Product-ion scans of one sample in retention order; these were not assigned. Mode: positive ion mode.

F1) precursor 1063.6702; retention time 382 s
strong (>30%): 104.1063 184.0726 520.3387 544.3389
medium (5-30%): 483.2466 521.3416 542.3214 543.3239 545.3411 1063.6713
weak (<5%): 185.0748 484.2498 502.3280 522.3444 526.3254 546.3466

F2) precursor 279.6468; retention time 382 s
strong (>30%): 104.1090 184.0718
medium (5-30%): 86.0989 87.0990 95.0880 112.9911 118.9210 125.0008 131.0035 136.9315 149.0134 154.9436 162.9499 163.0120 172.9511 180.9518 190.9628 192.9557 198.9662 210.9669 216.9770 228.9781

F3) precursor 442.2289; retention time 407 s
strong (>30%): 141.0142 317.1336 373.1967
medium (5-30%): 142.0186 175.1113 203.1065 259.1683 261.0721 318.1374 374.2007
weak (<5%): 219.1707 357.1622

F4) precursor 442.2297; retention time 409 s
strong (>30%): 141.0137 261.0748 317.1312 373.1957
medium (5-30%): 142.0218 161.0982 175.1105 203.1065 204.1104 259.1710 318.1433 374.1958 374.2220
weak (<5%): 81.0619 125.0032 153.1274 175.0770 201.0115 233.0755 262.0746 275.1561 359.1616

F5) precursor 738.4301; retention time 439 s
strong (>30%): 147.0463 184.0748 191.0730 239.0954
medium (5-30%): 103.0228 104.1051 120.9684 145.0674 148.0496 160.1043 185.0641 189.0933 221.0901 235.0980 240.0922 265.1100 279.1264 361.0310 425.2143 499.2507 601.5093 738.4236

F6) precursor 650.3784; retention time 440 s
strong (>30%): 147.0465 184.0744 191.0735
medium (5-30%): 97.1010 133.0876 145.0698 146.9832 148.0498 165.0573 189.0920 190.1040 192.0723 221.0853 233.1217 239.0930 279.1346 453.2513
weak (<5%): 117.0720 177.0117 196.0690 417.0045 454.2643

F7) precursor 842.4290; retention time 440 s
strong (>30%): 299.0616
medium (5-30%): 133.0843 147.0478 184.0730 281.0521 300.0617 301.0587 842.4244
weak (<5%): 145.0686 177.1119 191.0755 235.0973 323.1010

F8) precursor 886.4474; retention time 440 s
strong (>30%): 299.0616
medium (5-30%): 133.0862 147.0497 177.1121 184.0748 281.0524 282.0505 300.0616 301.0591 323.0935
weak (<5%): 281.0261 283.0347 283.9973 341.3062 628.5410 886.4604

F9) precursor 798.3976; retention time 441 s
strong (>30%): 184.0725 299.0602
medium (5-30%): 185.0772 281.0497 300.0622 301.0564
weak (<5%): 133.0835 147.0449

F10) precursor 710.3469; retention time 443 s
strong (>30%): 184.0712 299.0590
medium (5-30%): 91.0671 145.0701 147.0355 185.0750 191.0683 195.0476 208.0494 225.0420 248.0769 259.0461 281.0503 299.0190 300.0271 300.0613 301.0595 377.2734 599.0663 707.5110 708.4697
weak (<5%): 282.0526

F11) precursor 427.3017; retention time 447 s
strong (>30%): 427.3013
medium (5-30%): 124.9961 162.9461 180.9546 184.0702 198.9649 216.9767 262.2522 264.2572 297.9370 311.3052 337.2039 343.1958 392.7060
weak (<5%): 263.9319

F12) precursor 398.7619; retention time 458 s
strong (>30%): 184.0735 337.2029
medium (5-30%): 86.0959 109.0990 114.0661 115.9643 125.0003 148.9627 163.0120 182.0280 184.0377 262.2560 264.2667 311.2927 313.1996 317.1663 319.1923 320.2024 331.2150 337.3127 338.2038 355.2155

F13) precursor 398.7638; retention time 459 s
strong (>30%): 184.0728 319.1927 337.2040
medium (5-30%): 114.0664 115.9645 124.9978 137.0017 163.0178 184.0492 198.9642 262.2517 264.2605 265.2708 313.2017 320.1981 331.2140 337.1248 338.2098 339.2132 355.2171
weak (<5%): 257.0989 332.2127

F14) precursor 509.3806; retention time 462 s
strong (>30%): 339.2504 509.3811
medium (5-30%): 95.0865 104.1060 175.1513 175.9597 184.0747 191.1792 193.1198 219.2103 222.1603 321.1204 340.2437 345.2788 469.3143 478.3241 507.3545
weak (<5%): 341.2669

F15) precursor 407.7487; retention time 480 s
strong (>30%): 184.0732
medium (5-30%): 124.9992 140.9835 163.0160 169.0154 170.9942 171.0302 174.9909 181.0269 183.0286 185.0093 185.0791 189.0061 191.0022 262.2505 264.2686 334.1679 335.1655
weak (<5%): 186.9960 199.0013 203.0038 333.1695

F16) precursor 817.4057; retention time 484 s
strong (>30%): 184.0724
medium (5-30%): 185.0763 817.4030
weak (<5%): 186.0769

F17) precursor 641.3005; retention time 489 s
strong (>30%): 641.3002
medium (5-30%): 184.0746 283.2637
weak (<5%): 119.0676

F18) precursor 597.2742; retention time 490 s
strong (>30%): 597.2772
medium (5-30%): 195.0495 319.2575 359.1730 478.3231 580.3631
weak (<5%): 95.0847 163.0137

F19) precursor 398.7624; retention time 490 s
strong (>30%): 184.0735 337.2030
medium (5-30%): 125.0022 163.0144 181.0199 185.0785 264.2664 313.2023 319.1973 331.2156 338.2033 339.2215
weak (<5%): 104.1026 118.9673 150.9562 153.0158 166.0571 167.0333 168.0030 262.2572 275.9986 320.1976

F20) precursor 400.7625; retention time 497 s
strong (>30%): 184.0718
medium (5-30%): 104.1094 124.9957 163.0196 171.0307 189.0035 220.0301 258.0015 264.2724 319.1881 337.2022 338.2101 339.2175
weak (<5%): 86.0950 153.0243 154.0001 198.0168 227.0458 228.0554 231.9433 246.0555 272.9902

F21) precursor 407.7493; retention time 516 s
strong (>30%): 184.0727
medium (5-30%): 86.0946 124.9966 142.9983 157.0153 163.0161 181.0529 185.0761 189.0039 262.2525 264.2656
weak (<5%): 132.9948 140.9833 165.0225 174.9884 176.9883 181.0250 205.0162 256.0226 334.1681 335.1653 354.1936

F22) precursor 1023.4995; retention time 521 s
strong (>30%): 1023.5040
medium (5-30%): 147.0473 159.1039 177.1156 184.0734 191.0725 235.0974 236.1008 299.0689 518.4933
weak (<5%): 133.0857 145.0711 149.0433 189.0902 195.0550 221.1411 249.0792 262.2636 279.1175 500.4612 577.5127 701.3754

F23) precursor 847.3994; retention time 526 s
strong (>30%): 184.0737 847.3994
medium (5-30%): 147.0447
weak (<5%): 167.0523 185.0771

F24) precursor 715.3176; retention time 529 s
strong (>30%): 184.0731 715.3176
medium (5-30%): 148.0448
weak (<5%): 147.0436 184.0428 575.5087 576.5083

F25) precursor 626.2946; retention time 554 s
strong (>30%): 623.0311
medium (5-30%): 225.0412 333.9384 394.9696 478.9920 540.0139 541.0018 559.0126 622.0355 622.9320 624.0300
weak (<5%): 181.0433 271.9409 295.1207 339.2449 393.9554 395.9636 414.9683 456.9985 459.0005 476.0031 477.9801

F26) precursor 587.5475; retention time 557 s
strong (>30%): 587.5486
weak (<5%): 184.0745 455.9736 558.0261

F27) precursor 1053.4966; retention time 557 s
strong (>30%): 1053.4926
medium (5-30%): 147.0477 148.0467 184.0720 191.0725
weak (<5%): 121.0309 133.0847 145.0683 166.0891 177.1152 189.0973 195.0473 196.0585 239.0916 240.0957 299.0554 300.0560 305.9775 437.2411 631.3618 745.3909 1050.5255

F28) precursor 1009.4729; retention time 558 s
strong (>30%): 1009.4686
medium (5-30%): 133.0848 147.0467 148.0479 177.1109 191.0718
weak (<5%): 104.1114 131.0700 166.0904 184.0723 189.0980 192.0746 195.0499 206.0536 210.0743 225.0348 232.1396 233.1132 238.1196 255.0081 349.1850 507.2701

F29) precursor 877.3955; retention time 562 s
strong (>30%): 184.0725 877.3892
medium (5-30%): 147.0484 305.9810
weak (<5%): 133.0837 185.0760 189.0894 191.0711

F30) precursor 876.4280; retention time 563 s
strong (>30%): 184.0722
medium (5-30%): 133.0856 145.0673 147.0463 177.1126 185.0733 191.0713 305.9806
weak (<5%): 166.0902 167.0540 189.0900 225.0409 283.1768 284.0025 613.3323

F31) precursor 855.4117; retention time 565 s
strong (>30%): 147.0476 184.0726
medium (5-30%): 133.0901 145.0666 185.0761 186.0783 188.1018 191.0745 221.1330 225.0446 235.1021 268.0011 284.0005 305.9811 359.0222 525.2776 569.3170 855.4008
weak (<5%): 189.0946 227.0315 306.9747 657.3653

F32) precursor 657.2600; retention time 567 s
strong (>30%): 657.2577
weak (<5%): 272.2122

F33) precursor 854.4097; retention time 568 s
strong (>30%): 184.0718
medium (5-30%): 133.0857 147.0473 185.0765 191.0721 305.9834 306.9798 854.4217
weak (<5%): 148.0497 177.1103 189.0953 225.0390 249.0805 253.0386 285.0055 299.0673

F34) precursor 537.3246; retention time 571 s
strong (>30%): 253.0420 309.1026 365.1676
medium (5-30%): 91.0445 251.0492 254.0502 271.0524 281.2933 282.2809 283.2787 299.3030 310.1100 311.1141 311.2921 366.1700 421.2340 499.2732 535.3325
weak (<5%): 478.2914 497.2881

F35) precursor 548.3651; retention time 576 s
strong (>30%): 141.0142 167.0290 209.0405 227.0519 278.0740
medium (5-30%): 153.0498 181.0440 199.0545 210.0424 224.0649 228.0529 250.0785 279.0768 296.0889
weak (<5%): 168.0249 182.0433

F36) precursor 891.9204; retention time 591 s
strong (>30%): 147.0466 191.0707 891.9152
medium (5-30%): 133.0847 145.0720 147.0269 177.1142 184.0728 189.0896 192.0739 195.0490 225.0410 235.1055 236.2359 239.0954 299.0591 419.2285 528.1927 569.3170 627.5509 701.4167 771.5078

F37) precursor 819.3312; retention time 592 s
strong (>30%): 184.0728 819.3315
medium (5-30%): 147.0446
weak (<5%): 133.0881 145.0646 167.0455 185.0810 186.0726 189.0946 193.0826 233.1202 281.0427 283.2661 299.0592

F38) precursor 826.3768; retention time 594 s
strong (>30%): 147.0445 184.0729 826.3770
medium (5-30%): 125.0001 133.0818 144.0766 146.9861 148.0515 167.0440 177.0446 177.1120 189.0906 191.0697 225.0335 235.1061 305.9784 393.1996 481.2704 525.2800 569.3158 745.3820 771.4992

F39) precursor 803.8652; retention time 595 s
strong (>30%): 184.0709
medium (5-30%): 146.9784 147.0420 185.0769 621.4785 622.4812 623.4884 745.4704 803.8546
weak (<5%): 133.0847 189.0897 191.0655 599.4879 746.4739 747.4661

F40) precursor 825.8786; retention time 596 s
strong (>30%): 147.0473 184.0720 191.0722 825.8832
medium (5-30%): 133.0855 145.0673 167.0504 177.1110 189.0917 193.0782 225.0461 235.1029 283.1844 299.0551 305.9781 393.2083 481.2625 525.2843 551.3112 715.3679 745.3596 789.4039

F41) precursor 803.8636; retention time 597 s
strong (>30%): 184.0726
medium (5-30%): 146.9794 147.0466 185.0783 189.0931 621.4831 622.4948 623.5023 745.4845 747.4961 803.8643
weak (<5%): 191.0771 239.0944 599.4937 746.4893

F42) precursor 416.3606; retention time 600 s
strong (>30%): 151.0746 191.1064
medium (5-30%): 150.0688 152.0810 177.0909 192.1092 416.3643
weak (<5%): 163.0757 164.0788 172.0885 176.0858 206.1181

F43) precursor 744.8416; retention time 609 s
strong (>30%): 184.0723
medium (5-30%): 104.1064 133.0873 144.0779 147.0489 177.1164 601.5237 602.5191 603.5379 604.5522 744.8528

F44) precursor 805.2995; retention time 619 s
strong (>30%): 184.0728 805.2972
medium (5-30%): 124.9982 145.0680 146.9817 147.0494 191.0721 301.0614 621.4827
weak (<5%): 133.0850 189.0934 196.0521 225.0520 226.0477 419.2229 601.4987 623.4946 745.4347 745.4727 746.4886 747.5012

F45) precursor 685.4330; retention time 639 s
strong (>30%): 685.4320
weak (<5%): 685.2559

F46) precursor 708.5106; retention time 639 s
strong (>30%): 495.2664 551.3273 552.3307 607.3829 608.3920 663.4482
medium (5-30%): 439.2027 440.1147 495.1797 496.2147 496.2740 497.2696 553.3295 609.3921 639.4893 640.5066 664.4503 665.4630
weak (<5%): 440.2065 551.2396 608.3252 687.4592

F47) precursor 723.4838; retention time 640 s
strong (>30%): 495.2626 551.3262 607.3861 685.4336
medium (5-30%): 439.2013 496.2666 552.3341 553.3253 608.3899 663.4543 664.4566 686.4371
weak (<5%): 383.1352 497.2718 609.3988 665.4645 685.3323

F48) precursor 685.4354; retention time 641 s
strong (>30%): 685.4340
weak (<5%): 685.1746 685.2565

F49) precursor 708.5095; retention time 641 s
strong (>30%): 495.2634 496.2673 551.3264 552.3332 607.3902 663.4508
medium (5-30%): 439.2058 497.2635 553.3412 608.3940 609.3938 639.4890 664.4586
weak (<5%): 440.2016 640.4891 663.3459 665.4485

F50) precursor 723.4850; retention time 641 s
strong (>30%): 495.2639 551.3264 607.3917 685.4350
medium (5-30%): 439.2038 496.2668 552.3286 553.3345 608.3932 609.3976 663.4542 664.4495 686.4388
weak (<5%): 497.2756

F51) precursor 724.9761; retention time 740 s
strong (>30%): 701.9620 703.9604
medium (5-30%): 582.0208 602.0242 681.9589 683.9514 685.9529 702.9630 704.9592 711.9573 713.9575
weak (<5%): 120.0798 560.9940 637.9603 663.9409 684.9583 712.9645 724.9770

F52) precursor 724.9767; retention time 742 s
strong (>30%): 701.9622 703.9572
medium (5-30%): 582.0156 602.0172 637.9571 663.9272 681.9522 683.9459 685.9483 702.9641 704.9587 711.9573 713.9497 724.9739
weak (<5%): 561.9991 682.9687 684.9499 711.8796

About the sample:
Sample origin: Homo sapiens
Mass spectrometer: maXis
Study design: Plasma from patients with Staphylococcus aureus infection was profiled by untargeted LC-MS/MS to find infection biomarkers.
Material: plasma
Title: S aureus infection biomarkers
